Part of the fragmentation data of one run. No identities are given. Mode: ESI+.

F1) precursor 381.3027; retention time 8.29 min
Peak m/z	98.965	107.971	112.029	113.034	141.049	149.015	195.074	204.149	230.136	245.060	321.214	322.213	323.231	339.224	341.242	357.232	359.249	377.252
height	23.7	24.5	31.4	26.9	25.3	30.2	26.9	27.3	30.2	26.1	54.3	45.7	34.3	100.0	88.6	39.2	45.3	23.7

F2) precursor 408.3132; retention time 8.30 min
Peak m/z	125.003	125.994	178.119	184.076	222.024	250.176	258.113	272.170	321.215	322.211	332.225	337.140	339.224	340.232	341.225	346.249	350.245	357.236
height	9.4	9.4	9.3	18.2	8.9	10.9	10.1	12.1	67.4	11.7	11.6	9.3	100.0	54.2	21.3	8.9	10.2	26.8

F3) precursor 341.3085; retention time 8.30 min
Peak m/z	97.105	141.001	163.144	186.060	224.916	225.125	237.118	251.130	265.157	269.145	301.135	321.214	322.218	326.180	338.215	339.050	339.223	339.384
height	6.1	7.8	6.0	8.9	7.0	6.4	7.9	7.1	6.8	6.4	6.6	52.2	9.1	6.1	7.5	7.8	100.0	6.6

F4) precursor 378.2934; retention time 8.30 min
Peak m/z	146.058	150.127	158.964	222.995	231.061	241.084	243.075	245.068	249.141	256.125	265.157	321.213	323.236	339.227	354.196	356.229	359.237	376.336
height	27.1	20.5	18.5	21.2	20.5	20.2	21.6	19.5	22.9	18.5	18.5	25.3	19.2	100.0	19.2	19.9	19.5	19.5

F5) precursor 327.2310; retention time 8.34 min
Peak m/z	131.002	135.037	143.999	158.926	160.992	183.113	184.941	211.066	245.900	262.925	280.937	284.300	285.294	286.909	287.321	304.988	312.155
height	57.0	50.8	17.2	21.1	32.0	44.5	25.8	46.1	35.9	43.0	37.5	100.0	6.2	35.9	35.9	32.8	8.6

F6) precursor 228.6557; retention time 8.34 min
Peak m/z	97.107	107.018	113.994	121.103	123.080	127.006	131.001	132.002	132.089	137.171	149.013	153.011	162.062	167.039	192.898	200.949	213.074
height	18.2	20.3	12.6	21.8	19.3	11.6	100.0	21.1	23.5	14.4	19.7	10.5	15.4	34.4	21.4	18.9	19.7

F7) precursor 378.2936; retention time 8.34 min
Peak m/z	112.029	131.002	149.016	208.143	223.050	245.163	246.163	267.271	323.230	324.234	341.241	341.309	342.241	342.311	359.252	363.239	376.331	378.294
height	46.4	11.4	12.2	19.8	56.3	100.0	7.3	8.7	30.1	12.3	57.6	7.7	23.3	9.1	22.0	10.5	8.6	33.3

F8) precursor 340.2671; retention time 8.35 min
Peak m/z	93.085	97.103	107.086	109.103	110.103	110.126	113.136	117.092	123.122	128.154	137.139	149.007	149.139	154.133	181.085	267.269	285.276	289.095
height	21.9	19.6	28.5	100.0	20.0	22.7	29.6	23.5	24.2	21.5	28.5	20.4	22.3	22.7	21.2	28.5	85.4	22.7

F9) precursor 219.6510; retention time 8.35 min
Peak m/z	95.091	98.978	100.994	109.105	112.991	113.136	113.998	118.005	130.913	131.003	132.998	134.001	134.942	149.013	150.020	167.024	182.137	185.046
height	13.3	12.0	19.6	12.2	40.7	12.2	11.1	6.9	13.8	100.0	12.0	11.8	11.6	47.6	11.1	11.1	11.6	8.0

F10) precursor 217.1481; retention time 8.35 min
Peak m/z	82.984	95.093	98.978	100.988	109.101	112.991	131.003	132.123	134.109	137.962	149.009	162.090	167.017
height	16.3	5.8	26.7	14.5	15.4	29.1	100.0	5.5	16.9	18.3	41.0	8.1	14.8

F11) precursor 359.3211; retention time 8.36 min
Peak m/z	93.071	95.086	96.089	97.065	97.103	101.064	103.076	109.102	111.118	117.094	123.119	124.123	135.120	137.132	139.152	183.167	285.287	341.306
height	8.6	100.0	12.1	19.1	22.8	8.3	8.6	82.6	20.8	10.2	34.9	8.8	8.1	28.8	8.4	8.1	15.7	12.7

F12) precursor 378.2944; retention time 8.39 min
Peak m/z	109.103	112.029	131.002	149.013	208.143	223.051	226.157	245.162	246.166	254.168	267.277	323.229	341.241	341.308	342.245	359.254	360.251	378.291
height	14.9	50.3	22.7	11.4	10.7	55.2	9.7	100.0	13.8	18.2	9.9	27.1	39.6	22.0	20.2	33.3	9.7	21.7

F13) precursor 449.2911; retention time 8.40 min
Peak m/z	96.080	109.107	264.234	274.160	288.080	327.220	329.247	345.228	349.232	359.250	364.241	381.302	382.276	382.304	391.275	399.287	404.305	447.374
height	15.6	16.8	14.5	15.6	16.2	15.0	24.3	31.5	18.8	14.2	18.5	100.0	13.6	37.3	16.8	16.8	18.2	13.9

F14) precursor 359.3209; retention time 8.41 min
Peak m/z	95.087	96.087	97.065	103.077	109.103	110.106	111.119	117.092	123.116	124.122	127.145	129.154	137.135	141.981	150.020	151.149	230.066	265.157
height	100.0	20.2	16.2	17.1	84.4	19.9	16.8	20.5	26.3	31.2	16.8	15.9	19.9	17.9	14.5	18.2	16.2	19.7

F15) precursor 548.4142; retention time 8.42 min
Peak m/z	98.095	112.029	125.136	142.030	155.012	165.090	277.930	325.250	341.241	354.230	376.397	377.404	394.410	395.415	400.312	474.381	530.395	548.414
height	9.1	8.6	9.5	10.2	47.7	9.5	10.1	8.6	16.3	9.4	100.0	22.0	51.6	21.0	12.6	13.3	11.3	21.4

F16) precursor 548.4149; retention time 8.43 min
Peak m/z	109.101	155.013	165.095	303.194	324.859	327.231	351.975	376.400	377.404	390.834	394.407	395.409	395.474	396.861	474.376	530.399	531.303	548.414
height	7.3	21.9	10.7	8.8	6.9	8.4	7.4	100.0	13.7	6.8	29.2	9.6	7.4	8.4	9.6	13.0	6.8	14.6

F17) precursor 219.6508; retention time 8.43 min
Peak m/z	98.977	100.992	112.994	131.004	132.004	134.942	134.998	149.014	164.111	167.025	172.031	180.951	194.907	201.997	216.911
height	32.5	56.9	50.4	100.0	43.1	39.8	39.0	82.1	48.8	34.2	30.9	48.0	45.5	36.6	7.3

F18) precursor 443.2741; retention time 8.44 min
Peak m/z	95.083	112.992	137.134	177.000	184.085	214.923	218.127	218.962	286.886	321.215	323.229	339.226	341.240	342.237	359.251	377.266	380.271	385.282
height	14.0	11.6	14.3	12.8	17.5	11.6	15.5	11.6	16.5	11.8	67.0	11.6	100.0	14.0	75.4	14.8	11.8	15.5

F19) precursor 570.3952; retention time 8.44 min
Peak m/z	120.965	176.995	195.010	235.135	240.140	281.217	292.938	296.159	360.861	418.311	427.326	490.372	509.347	510.345	511.356	527.352	528.353	529.370
height	18.6	56.3	21.7	21.7	17.0	16.4	18.6	17.7	19.5	19.5	18.9	21.1	24.1	19.8	16.7	100.0	29.1	35.6

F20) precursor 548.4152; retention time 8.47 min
Peak m/z	139.148	142.031	165.088	178.178	230.931	295.197	341.248	347.234	376.396	377.404	394.405	459.250	475.222	475.382	478.342	516.372	531.414	548.411
height	19.6	21.6	19.6	17.3	16.6	19.3	27.6	19.3	100.0	27.9	27.9	19.3	17.3	16.9	20.9	17.9	21.6	38.5

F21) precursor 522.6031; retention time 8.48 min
Peak m/z	97.103	135.114	194.937	201.050	223.167	292.897	306.868	322.864	329.120	331.224	341.245	361.939	385.232	389.831	460.833	504.354	520.237	522.603
height	8.2	4.2	4.1	6.2	5.9	4.4	4.1	4.3	4.4	6.0	5.5	4.3	4.1	4.3	4.6	5.0	4.7	100.0

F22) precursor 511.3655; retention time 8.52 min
Peak m/z	95.087	137.061	152.947	236.930	288.925	308.131	315.232	331.214	344.854	359.807	380.310	394.857	445.813	468.302	485.292	496.563	509.382	511.363
height	16.6	13.9	11.7	14.4	12.5	12.0	17.2	12.0	13.6	13.9	17.7	12.0	13.1	16.6	13.9	12.3	12.0	100.0

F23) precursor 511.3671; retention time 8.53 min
Peak m/z	194.940	197.044	295.200	300.883	318.857	338.193	344.898	378.206	406.289	417.318	427.243	444.179	445.178	448.801	476.312	493.561	509.346	511.365
height	16.1	10.9	15.1	12.0	11.7	12.2	11.7	11.4	15.8	18.4	13.5	20.3	11.4	12.2	16.6	13.0	13.2	100.0

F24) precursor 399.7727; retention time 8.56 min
Peak m/z	124.993	125.140	163.070	174.066	262.932	281.167	295.197	312.879	313.211	314.208	329.203	331.221	339.223	353.182	358.246	359.811	397.332	397.476
height	31.2	29.7	33.2	32.7	32.7	31.2	61.9	30.2	39.6	31.7	30.7	41.1	100.0	33.2	47.0	31.2	45.6	33.7

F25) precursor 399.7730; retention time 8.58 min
Peak m/z	104.110	148.122	184.074	212.917	240.031	253.260	262.932	279.202	313.214	331.213	332.947	334.245	338.266	339.223	343.207	357.229	380.267	389.285
height	91.0	42.9	41.4	42.9	39.9	49.6	42.1	36.9	73.7	46.6	43.6	42.1	46.6	60.9	42.1	100.0	44.4	42.9

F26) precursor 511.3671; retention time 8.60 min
Peak m/z	165.056	184.078	209.081	220.934	235.245	304.894	342.798	349.151	359.154	371.152	391.212	445.817	446.855	450.502	452.870	471.299	499.752	511.366
height	8.0	17.4	10.2	9.4	10.9	8.1	7.8	8.9	7.8	9.1	8.1	8.7	9.4	8.5	9.8	8.5	8.5	100.0

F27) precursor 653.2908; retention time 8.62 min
Peak m/z	243.952	311.094	312.911	330.113	331.094	400.887	409.782	465.130	478.303	485.102	541.172	542.171	542.407	543.144	597.226	598.226	600.233	653.290
height	17.4	17.7	16.2	15.6	18.0	18.0	17.1	17.4	18.3	19.8	32.4	16.5	15.6	18.0	94.0	32.1	32.1	100.0

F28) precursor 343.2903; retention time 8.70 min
Peak m/z	94.073	140.959	184.072	208.949	230.925	240.237	256.262	264.274	265.267	275.090	275.140	276.975	286.323	300.894	301.153	320.291	331.101	341.238
height	32.4	26.6	100.0	25.4	31.2	45.7	25.4	46.2	32.4	22.5	20.8	29.5	35.3	26.6	31.8	37.0	31.8	23.1

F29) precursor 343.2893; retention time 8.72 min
Peak m/z	95.087	140.964	184.076	188.118	208.210	240.247	251.140	255.129	264.273	265.267	265.290	266.770	296.094	341.277	341.352
height	31.7	20.8	100.0	62.5	32.5	55.8	33.3	43.3	41.7	13.3	30.0	5.0	51.7	47.5	41.7

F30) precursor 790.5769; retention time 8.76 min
Peak m/z	125.005	146.982	158.966	184.076	185.077	564.784	605.551	606.577	666.499	683.531	725.564	726.568	731.509	732.512	735.546	787.600	788.540	790.581
height	11.2	10.2	10.3	100.0	13.1	10.6	12.0	20.8	24.8	10.6	71.6	27.5	24.1	18.4	11.1	10.3	19.7	26.4

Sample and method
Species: Homo sapiens
Instrument: maXis
Extract: ethyl acetate then methanol
Material: sputum
Method: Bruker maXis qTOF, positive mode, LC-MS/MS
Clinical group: cystic fibrosis
Data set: CF Sputum Samples Exacerbation Longitudinal
Keywords: cystic fibrosis, sputum
